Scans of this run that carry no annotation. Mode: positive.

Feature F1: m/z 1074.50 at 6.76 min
[206.982, 53] / [657.247, 50] / [1053.014, 54] / [1060.481, 48] / [1063.454, 100] / [1064.739, 60] / [1064.955, 57] / [1067.908, 51] / [1068.078, 63] / [1068.275, 54] / [1068.492, 82] / [1069.080, 48] / [1070.221, 60] / [1072.610, 64]

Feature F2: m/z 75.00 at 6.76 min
[53.001, 17] / [53.038, 3] / [55.013, 3] / [55.053, 4] / [56.050, 7] / [57.032, 5] / [59.049, 100] / [60.048, 8] / [60.079, 9] / [61.029, 11] / [65.036, 6] / [69.044, 19] / [70.063, 11] / [72.082, 2]

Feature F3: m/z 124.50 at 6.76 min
[55.053, 14] / [58.064, 53] / [59.049, 45] / [59.071, 23] / [65.037, 27] / [67.054, 17] / [70.064, 21] / [72.081, 15] / [73.064, 40] / [77.038, 27] / [91.054, 20] / [93.057, 19] / [114.090, 44] / [118.086, 100]

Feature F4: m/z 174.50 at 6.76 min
[73.065, 43] / [115.053, 31] / [117.064, 34] / [118.084, 30] / [133.066, 32] / [135.044, 57] / [135.095, 31] / [146.063, 29] / [149.022, 100] / [151.113, 34] / [157.095, 28] / [162.113, 94] / [163.040, 64] / [170.096, 42]

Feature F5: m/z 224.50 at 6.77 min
[120.082, 67] / [146.061, 44] / [149.025, 66] / [159.066, 29] / [161.107, 27] / [165.057, 28] / [166.088, 22] / [188.073, 51] / [205.161, 100] / [207.115, 83] / [208.120, 21] / [217.110, 25] / [219.177, 19] / [220.183, 44]

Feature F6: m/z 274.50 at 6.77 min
[89.060, 21] / [107.049, 19] / [120.081, 7] / [132.102, 10] / [133.086, 28] / [135.080, 19] / [136.062, 11] / [149.023, 100] / [150.025, 10] / [166.084, 7] / [177.112, 16] / [205.085, 11] / [266.175, 46] / [267.179, 12]

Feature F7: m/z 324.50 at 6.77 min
[89.059, 18] / [103.039, 11] / [133.085, 23] / [177.112, 13] / [239.145, 10] / [251.149, 12] / [283.174, 55] / [284.179, 18] / [297.154, 36] / [305.158, 55] / [306.156, 7] / [319.137, 20] / [321.132, 100] / [322.131, 20]

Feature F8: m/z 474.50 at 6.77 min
[147.068, 27] / [221.084, 34] / [341.021, 92] / [342.019, 30] / [369.125, 28] / [429.087, 79] / [430.087, 27] / [445.123, 100] / [446.123, 42] / [451.207, 40] / [462.149, 27] / [465.180, 63] / [467.184, 79] / [469.198, 30]

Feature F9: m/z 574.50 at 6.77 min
[417.207, 24] / [543.255, 19] / [553.242, 17] / [555.212, 19] / [555.274, 18] / [556.293, 50] / [557.229, 33] / [559.256, 55] / [560.259, 31] / [561.268, 100] / [562.266, 29] / [563.267, 20] / [569.223, 20] / [571.248, 15]

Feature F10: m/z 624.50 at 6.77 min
[221.082, 21] / [281.051, 14] / [355.069, 58] / [356.071, 20] / [357.067, 18] / [528.283, 13] / [606.343, 12] / [610.183, 66] / [611.220, 100] / [612.191, 48] / [613.186, 17] / [614.170, 12] / [616.360, 31] / [617.379, 12]

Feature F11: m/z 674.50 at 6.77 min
[429.090, 44] / [651.235, 25] / [653.368, 30] / [654.339, 73] / [655.348, 54] / [656.364, 100] / [657.253, 34] / [658.323, 31] / [659.251, 31] / [659.318, 27] / [669.339, 27] / [670.348, 54] / [671.268, 42] / [672.332, 66]

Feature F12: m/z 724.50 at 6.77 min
[677.343, 47] / [700.358, 48] / [701.281, 70] / [701.451, 49] / [703.280, 43] / [703.367, 78] / [707.249, 46] / [711.404, 84] / [712.332, 100] / [714.348, 84] / [715.308, 71] / [719.310, 49] / [720.369, 76] / [721.385, 44]

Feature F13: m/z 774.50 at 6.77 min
[750.453, 24] / [752.345, 34] / [753.296, 30] / [757.344, 26] / [758.221, 46] / [759.218, 45] / [761.235, 33] / [764.209, 100] / [765.218, 24] / [765.408, 37] / [766.433, 32] / [767.330, 49] / [769.377, 44] / [772.423, 25]

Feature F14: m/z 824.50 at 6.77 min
[112.897, 34] / [206.978, 31] / [356.089, 31] / [463.182, 44] / [473.146, 93] / [494.594, 37] / [602.191, 100] / [671.342, 33] / [804.376, 52] / [806.268, 31] / [809.422, 84] / [812.451, 47] / [819.473, 95] / [820.396, 32]

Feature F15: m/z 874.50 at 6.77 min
[706.379, 31] / [852.255, 24] / [852.487, 42] / [853.129, 24] / [853.385, 32] / [857.821, 22] / [859.380, 39] / [861.512, 27] / [862.252, 100] / [862.647, 51] / [863.270, 55] / [864.277, 42] / [868.264, 35] / [869.434, 23]

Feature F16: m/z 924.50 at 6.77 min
[206.984, 57] / [905.057, 60] / [905.554, 89] / [905.834, 50] / [906.239, 85] / [907.246, 80] / [907.399, 50] / [908.140, 90] / [908.411, 100] / [914.872, 60] / [917.420, 60] / [920.433, 80] / [921.320, 76] / [922.452, 90]

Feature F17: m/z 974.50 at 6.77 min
[206.984, 18] / [951.108, 45] / [951.449, 20] / [951.773, 31] / [954.211, 17] / [957.401, 31] / [958.099, 26] / [959.380, 37] / [963.698, 23] / [966.855, 59] / [967.195, 100] / [967.517, 57] / [967.844, 17] / [971.856, 14]

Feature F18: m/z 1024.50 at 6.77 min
[1002.144, 73] / [1002.462, 54] / [1004.247, 61] / [1004.744, 54] / [1005.478, 77] / [1006.504, 61] / [1007.158, 61] / [1011.452, 58] / [1013.139, 69] / [1014.478, 35] / [1015.396, 100] / [1016.371, 31] / [1016.574, 46] / [1017.023, 31]

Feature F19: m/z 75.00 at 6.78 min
[53.002, 14] / [53.041, 3] / [55.053, 4] / [56.050, 4] / [59.050, 100] / [60.048, 15] / [60.079, 4] / [61.027, 9] / [61.040, 13] / [69.043, 15] / [70.062, 7] / [72.044, 4] / [72.079, 4] / [73.062, 7]

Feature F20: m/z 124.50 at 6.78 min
[58.030, 13] / [58.066, 61] / [59.050, 60] / [59.074, 16] / [65.040, 25] / [69.071, 14] / [72.081, 20] / [73.066, 26] / [77.039, 15] / [91.056, 16] / [93.062, 14] / [114.093, 45] / [118.087, 100] / [121.031, 21]

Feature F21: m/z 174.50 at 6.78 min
[89.062, 28] / [117.061, 37] / [120.082, 31] / [132.088, 28] / [133.069, 29] / [135.048, 63] / [141.959, 30] / [146.062, 28] / [149.025, 100] / [153.064, 30] / [158.089, 35] / [162.114, 82] / [163.042, 62] / [170.096, 31]

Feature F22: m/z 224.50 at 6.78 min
[91.054, 28] / [120.081, 78] / [121.078, 22] / [145.102, 36] / [146.060, 41] / [149.023, 96] / [159.067, 29] / [177.127, 22] / [188.073, 32] / [205.159, 100] / [206.159, 22] / [207.115, 46] / [217.106, 20] / [220.183, 33]

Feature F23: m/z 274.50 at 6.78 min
[89.059, 15] / [107.048, 18] / [120.079, 7] / [121.028, 4] / [132.102, 8] / [133.084, 18] / [135.079, 22] / [136.064, 8] / [149.023, 100] / [150.027, 9] / [177.111, 9] / [205.083, 10] / [266.174, 39] / [267.176, 11]

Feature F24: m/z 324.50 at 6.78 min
[87.042, 18] / [89.059, 46] / [103.037, 27] / [133.085, 32] / [177.111, 15] / [251.149, 17] / [265.129, 15] / [283.176, 61] / [284.179, 16] / [297.153, 33] / [305.156, 60] / [319.129, 23] / [321.130, 100] / [322.138, 18]

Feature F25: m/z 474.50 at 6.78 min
[147.065, 23] / [207.033, 26] / [221.084, 23] / [295.104, 22] / [341.021, 100] / [342.022, 27] / [429.093, 66] / [445.122, 88] / [446.120, 30] / [447.122, 31] / [451.216, 31] / [461.275, 30] / [465.186, 43] / [467.190, 61]

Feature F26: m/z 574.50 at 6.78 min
[417.213, 14] / [426.237, 13] / [553.240, 14] / [555.253, 63] / [556.294, 53] / [557.219, 18] / [557.292, 16] / [559.255, 67] / [560.250, 32] / [561.266, 100] / [562.274, 37] / [565.216, 24] / [569.239, 17] / [571.238, 22]

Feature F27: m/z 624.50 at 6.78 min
[281.049, 13] / [355.070, 45] / [601.260, 13] / [606.343, 15] / [610.182, 68] / [611.225, 100] / [612.181, 42] / [612.262, 22] / [613.181, 22] / [613.257, 11] / [614.357, 11] / [616.362, 50] / [617.268, 19] / [617.372, 21]

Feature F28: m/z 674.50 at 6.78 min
[206.980, 29] / [341.020, 31] / [429.097, 43] / [430.092, 32] / [653.366, 38] / [654.342, 100] / [655.345, 44] / [656.365, 68] / [657.280, 35] / [657.365, 67] / [669.210, 40] / [669.351, 27] / [670.336, 85] / [672.346, 93]

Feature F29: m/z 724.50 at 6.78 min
[206.979, 43] / [244.092, 37] / [389.134, 43] / [561.183, 82] / [663.359, 38] / [676.346, 44] / [700.261, 47] / [703.322, 81] / [708.223, 63] / [711.387, 100] / [715.313, 61] / [716.264, 43] / [717.305, 53] / [718.292, 58]

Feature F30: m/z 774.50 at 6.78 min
[750.460, 29] / [755.375, 31] / [757.385, 44] / [758.228, 45] / [759.234, 59] / [760.228, 46] / [763.398, 24] / [763.866, 28] / [764.210, 100] / [764.411, 23] / [765.218, 53] / [765.416, 33] / [766.394, 26] / [770.207, 30]

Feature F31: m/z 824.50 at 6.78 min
[206.982, 30] / [473.165, 26] / [602.215, 51] / [802.349, 25] / [805.305, 43] / [806.295, 28] / [807.291, 100] / [808.228, 41] / [808.342, 27] / [810.162, 25] / [810.416, 28] / [812.524, 31] / [814.327, 33] / [819.398, 35]

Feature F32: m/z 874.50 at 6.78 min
[206.985, 42] / [850.821, 42] / [854.474, 42] / [857.176, 59] / [858.400, 42] / [861.535, 64] / [861.734, 38] / [862.261, 98] / [862.542, 100] / [864.287, 57] / [865.000, 36] / [867.336, 43] / [868.273, 38] / [870.858, 36]

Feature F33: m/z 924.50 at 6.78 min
[206.986, 57] / [906.280, 44] / [907.259, 96] / [908.260, 100] / [908.518, 96] / [909.259, 41] / [914.396, 67] / [915.389, 56] / [916.269, 67] / [917.392, 67] / [917.903, 74] / [921.995, 90] / [922.929, 56] / [922.971, 59]

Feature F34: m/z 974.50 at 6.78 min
[950.742, 31] / [951.087, 20] / [953.393, 17] / [958.413, 27] / [958.816, 22] / [960.527, 29] / [964.033, 20] / [966.854, 44] / [967.180, 100] / [967.345, 16] / [967.512, 49] / [967.861, 25] / [972.570, 25] / [974.503, 25]

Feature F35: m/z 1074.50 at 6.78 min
[1016.705, 30] / [1032.095, 26] / [1054.221, 33] / [1055.102, 31] / [1057.420, 35] / [1062.495, 27] / [1063.467, 88] / [1064.454, 51] / [1068.283, 73] / [1068.478, 100] / [1068.672, 40] / [1069.426, 62] / [1070.650, 35] / [1072.846, 53]

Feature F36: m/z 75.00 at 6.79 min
[51.020, 6] / [53.003, 12] / [53.040, 6] / [55.055, 4] / [56.051, 4] / [58.995, 8] / [59.050, 100] / [60.046, 13] / [60.083, 3] / [61.038, 15] / [65.040, 3] / [69.044, 17] / [70.065, 6] / [72.082, 8]

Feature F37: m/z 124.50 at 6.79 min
[55.054, 15] / [58.066, 57] / [59.049, 31] / [59.073, 25] / [65.039, 29] / [69.068, 24] / [70.065, 20] / [72.082, 15] / [73.066, 28] / [77.039, 16] / [91.055, 19] / [114.092, 61] / [118.087, 100] / [121.028, 16]

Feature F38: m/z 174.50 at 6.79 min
[59.049, 25] / [73.065, 31] / [91.054, 24] / [105.070, 28] / [115.052, 24] / [132.078, 27] / [135.045, 54] / [143.076, 26] / [149.022, 81] / [157.090, 24] / [159.071, 26] / [161.094, 36] / [162.113, 100] / [163.038, 34]

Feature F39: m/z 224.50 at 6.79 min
[118.064, 19] / [119.085, 17] / [120.080, 47] / [146.059, 21] / [149.023, 72] / [159.067, 29] / [165.057, 17] / [177.130, 24] / [188.071, 30] / [205.158, 100] / [207.111, 39] / [209.155, 19] / [219.176, 25] / [220.181, 29]

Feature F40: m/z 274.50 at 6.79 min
[89.060, 14] / [107.050, 20] / [120.083, 6] / [121.028, 6] / [132.103, 7] / [133.087, 14] / [135.082, 17] / [136.066, 7] / [149.024, 100] / [150.027, 15] / [177.114, 9] / [205.089, 6] / [266.177, 24] / [267.180, 8]

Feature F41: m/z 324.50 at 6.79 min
[87.044, 16] / [89.060, 36] / [103.040, 19] / [133.087, 40] / [177.112, 15] / [207.124, 14] / [251.149, 20] / [283.177, 69] / [284.177, 18] / [297.156, 49] / [305.159, 72] / [319.137, 28] / [321.133, 100] / [322.137, 22]

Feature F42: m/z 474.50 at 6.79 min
[147.064, 26] / [295.103, 26] / [341.016, 100] / [342.016, 35] / [343.018, 27] / [369.118, 39] / [429.084, 77] / [431.091, 24] / [445.119, 96] / [446.115, 35] / [451.214, 37] / [459.186, 26] / [465.189, 56] / [467.186, 66]

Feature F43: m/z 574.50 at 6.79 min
[206.984, 19] / [417.214, 39] / [426.245, 28] / [553.242, 22] / [555.280, 58] / [556.290, 66] / [557.218, 25] / [557.300, 27] / [559.250, 60] / [561.272, 100] / [562.271, 34] / [565.231, 29] / [571.228, 34] / [572.318, 26]

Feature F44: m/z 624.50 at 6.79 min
[221.087, 15] / [355.075, 61] / [356.074, 16] / [357.069, 16] / [601.258, 19] / [610.188, 66] / [611.213, 100] / [612.185, 38] / [613.266, 20] / [614.361, 16] / [615.267, 16] / [616.373, 58] / [617.260, 22] / [617.392, 23]

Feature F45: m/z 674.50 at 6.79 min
[341.020, 30] / [355.073, 27] / [429.090, 38] / [616.378, 28] / [653.363, 43] / [654.334, 93] / [656.360, 79] / [657.285, 32] / [660.302, 42] / [669.339, 31] / [670.337, 73] / [671.217, 31] / [671.336, 31] / [672.342, 100]

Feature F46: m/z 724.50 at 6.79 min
[206.980, 71] / [561.168, 58] / [617.270, 73] / [690.238, 52] / [701.314, 68] / [703.296, 60] / [704.418, 71] / [708.253, 95] / [711.393, 73] / [712.339, 68] / [714.364, 63] / [715.372, 63] / [719.297, 50] / [719.387, 100]

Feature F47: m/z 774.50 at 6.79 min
[755.407, 32] / [757.470, 50] / [758.211, 100] / [759.225, 68] / [760.225, 29] / [761.216, 33] / [762.211, 38] / [762.377, 29] / [763.313, 43] / [764.220, 65] / [765.201, 54] / [768.298, 29] / [770.390, 33] / [770.526, 52]

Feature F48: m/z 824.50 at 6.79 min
[206.982, 42] / [473.165, 45] / [602.205, 87] / [643.190, 40] / [768.591, 35] / [787.214, 35] / [804.352, 53] / [805.323, 50] / [806.332, 100] / [807.309, 74] / [814.439, 47] / [819.426, 47] / [820.429, 47] / [821.703, 59]

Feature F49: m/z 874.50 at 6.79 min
[112.895, 29] / [206.979, 53] / [646.455, 25] / [769.346, 37] / [851.391, 41] / [852.390, 70] / [854.301, 43] / [861.345, 39] / [861.511, 88] / [862.280, 100] / [863.251, 91] / [865.258, 44] / [868.258, 44] / [869.383, 63]

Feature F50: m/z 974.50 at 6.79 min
[951.102, 45] / [951.450, 72] / [952.106, 37] / [952.401, 33] / [956.736, 37] / [964.463, 37] / [964.992, 31] / [966.839, 95] / [967.192, 88] / [967.508, 100] / [967.856, 46] / [968.206, 29] / [972.085, 41] / [974.511, 35]

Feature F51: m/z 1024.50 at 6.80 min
[1002.178, 50] / [1002.451, 100] / [1003.768, 99] / [1006.525, 50] / [1008.719, 50] / [1011.165, 33] / [1011.928, 33] / [1014.365, 84] / [1015.057, 33] / [1015.849, 58] / [1017.087, 75] / [1018.819, 33] / [1021.259, 67] / [1021.619, 33]

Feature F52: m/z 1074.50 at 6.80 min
[1048.973, 40] / [1055.212, 36] / [1056.148, 46] / [1057.982, 64] / [1062.638, 36] / [1063.441, 59] / [1063.497, 67] / [1064.470, 76] / [1064.959, 31] / [1065.470, 90] / [1066.497, 46] / [1067.030, 41] / [1068.082, 100] / [1068.811, 41]

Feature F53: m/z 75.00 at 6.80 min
[51.018, 6] / [53.003, 7] / [53.039, 8] / [55.054, 4] / [58.029, 3] / [58.065, 3] / [59.051, 100] / [60.045, 16] / [60.081, 8] / [61.040, 33] / [65.038, 4] / [69.045, 15] / [70.052, 7] / [72.082, 5]

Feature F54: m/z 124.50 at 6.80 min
[58.066, 42] / [59.050, 30] / [59.072, 14] / [69.070, 17] / [70.065, 20] / [72.081, 17] / [73.065, 27] / [79.055, 13] / [93.059, 13] / [96.081, 12] / [114.092, 100] / [118.087, 88] / [121.031, 14] / [122.094, 12]

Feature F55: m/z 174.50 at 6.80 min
[59.048, 22] / [91.054, 19] / [93.067, 27] / [105.066, 29] / [121.100, 22] / [133.064, 26] / [135.044, 76] / [135.099, 27] / [146.058, 38] / [149.021, 100] / [150.123, 21] / [157.086, 22] / [162.110, 90] / [163.037, 38]

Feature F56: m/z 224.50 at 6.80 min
[93.068, 18] / [118.064, 26] / [120.082, 53] / [136.073, 22] / [146.060, 31] / [149.022, 67] / [149.056, 19] / [159.065, 19] / [165.055, 19] / [183.098, 17] / [188.069, 34] / [205.159, 100] / [207.112, 38] / [220.177, 19]

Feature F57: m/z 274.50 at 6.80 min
[89.061, 14] / [107.049, 19] / [120.080, 5] / [121.027, 5] / [132.102, 6] / [133.087, 13] / [135.081, 17] / [136.068, 7] / [149.023, 100] / [150.026, 16] / [177.113, 10] / [205.086, 9] / [266.175, 34] / [267.179, 8]

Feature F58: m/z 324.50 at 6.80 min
[87.044, 18] / [89.060, 39] / [103.039, 16] / [133.085, 35] / [177.111, 17] / [207.123, 16] / [251.149, 26] / [283.176, 57] / [284.179, 17] / [297.155, 56] / [305.159, 67] / [319.136, 34] / [321.132, 100] / [322.143, 19]

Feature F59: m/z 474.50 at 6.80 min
[147.064, 25] / [207.032, 23] / [221.085, 30] / [341.016, 100] / [342.017, 34] / [369.122, 25] / [429.092, 49] / [430.093, 31] / [445.123, 76] / [446.117, 32] / [447.120, 23] / [451.211, 36] / [465.184, 33] / [467.193, 32]

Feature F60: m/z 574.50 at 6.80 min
[417.213, 31] / [543.258, 19] / [553.236, 18] / [555.211, 22] / [555.287, 42] / [556.288, 58] / [557.204, 21] / [559.260, 85] / [560.263, 20] / [561.269, 100] / [562.272, 17] / [565.245, 18] / [569.214, 21] / [571.241, 37]

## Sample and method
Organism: Homo sapiens
Instrument: TripleTOF 5600+
Study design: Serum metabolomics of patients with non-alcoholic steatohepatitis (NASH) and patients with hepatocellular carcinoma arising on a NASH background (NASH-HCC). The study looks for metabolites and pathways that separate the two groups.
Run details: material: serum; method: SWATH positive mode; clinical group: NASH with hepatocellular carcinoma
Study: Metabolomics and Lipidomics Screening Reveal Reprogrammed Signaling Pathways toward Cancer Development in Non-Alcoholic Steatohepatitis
